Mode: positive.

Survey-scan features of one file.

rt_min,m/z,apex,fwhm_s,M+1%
17.22,686.648,3.4e1,3,-
17.22,751.528,2.3e1,6,-
17.23,585.519,2.2e1,4,-
17.23,511.510,1.9e1,4,-
17.23,721.775,1.2e1,5,-
17.23,756.734,1.2e1,4,-
17.23,672.653,3.9e1,5,-
17.23,602.565,3.9e1,6,-
17.23,628.587,3.8e1,14,-
17.23,487.368,3.0e1,3,-
17.23,441.304,2.5e1,10,-
17.23,102.092,2.1e1,5,-
17.23,467.450,1.5e1,4,-
17.24,443.344,4.2e1,11,-
17.24,603.569,3.9e1,8,-
17.24,575.526,3.6e1,3,-
17.24,533.493,2.4e1,8,-
17.24,663.478,2.3e1,4,-
17.24,772.783,1.4e1,3,-
17.24,170.099,1.0e1,5,-
17.24,136.028,1.0e1,6,-
17.24,768.735,9.1e0,8,-
17.25,399.316,4.0e1,3,-
17.25,661.666,3.2e1,8,-
17.25,637.528,1.4e1,5,-
17.26,601.550,3.3e1,3,-
17.26,523.502,2.5e1,16,-
17.26,725.664,8.4e0,4,-
17.26,149.030,8.1e0,13,-
17.27,546.505,3.2e1,9,-
17.27,265.976,3.2e1,3,-
17.27,539.536,2.7e1,5,-
17.27,129.994,2.4e1,11,-
17.28,551.543,3.2e1,6,-
17.28,510.513,3.2e1,4,-
17.28,575.415,2.2e1,4,-
17.28,706.706,3.5e1,7,-
17.28,438.385,1.4e1,5,-
17.29,689.665,2.7e1,4,-
17.29,430.930,1.6e1,5,-
17.30,567.580,3.7e1,4,-
17.30,413.274,3.0e1,7,-
17.30,484.494,1.8e1,4,-
17.30,527.541,1.7e1,3,-
17.31,522.502,3.3e1,4,-
17.31,511.500,2.3e1,8,-
17.32,593.583,4.1e1,3,-
17.32,182.194,3.2e1,6,-
17.32,702.682,2.9e1,4,-
17.32,698.647,2.2e1,6,-
17.33,588.543,4.1e1,5,-
17.33,595.599,3.6e1,4,-
17.33,560.515,3.1e1,5,-
17.33,653.660,3.0e1,4,-
17.33,691.687,2.5e1,4,-
17.33,494.482,2.3e1,6,-
17.33,355.295,2.1e1,8,-
17.33,556.476,1.3e1,4,-
17.33,672.645,3.4e1,6,-
17.33,684.659,2.4e1,5,-
17.33,573.513,2.4e1,11,-
17.33,754.746,1.7e1,3,-
17.34,574.539,3.6e1,2,-
17.34,633.616,2.9e1,5,-
17.34,521.494,2.3e1,3,-
17.34,671.634,2.2e1,12,-
17.34,136.033,9.4e0,7,-
17.35,553.548,3.1e1,7,-
17.35,522.513,2.9e1,5,-
17.35,399.318,2.8e1,6,-
17.35,587.537,2.6e1,5,-
17.35,627.570,2.1e1,4,-
17.35,712.686,2.1e1,4,-
17.35,732.743,2.0e1,6,-
17.36,621.623,4.3e1,4,-
17.36,687.668,2.9e1,7,-
17.36,265.970,2.8e1,6,-
17.36,527.442,1.3e1,4,-
17.37,688.673,4.2e1,6,-
17.37,603.578,3.1e1,3,-
17.37,103.960,2.5e1,11,-
17.37,739.712,6.1e0,4,-
17.38,617.586,3.7e1,22,-
17.38,567.568,3.4e1,11,-
17.38,547.491,2.4e1,5,-
17.38,487.381,2.2e1,3,-
17.38,531.480,2.1e1,7,-
17.38,541.562,1.9e1,4,-
17.38,507.475,1.5e1,5,-
17.38,752.727,1.2e1,5,-
17.39,512.517,2.8e1,4,-
17.39,129.988,1.7e1,4,-
17.39,105.956,9.1e0,4,-
17.39,690.689,4.2e1,6,-
17.39,658.631,3.7e1,7,-
17.39,661.660,2.5e1,7,-
17.39,586.529,2.3e1,4,-
17.39,484.503,1.6e1,5,-
17.39,493.468,1.2e1,4,-
17.40,565.555,4.0e1,3,-
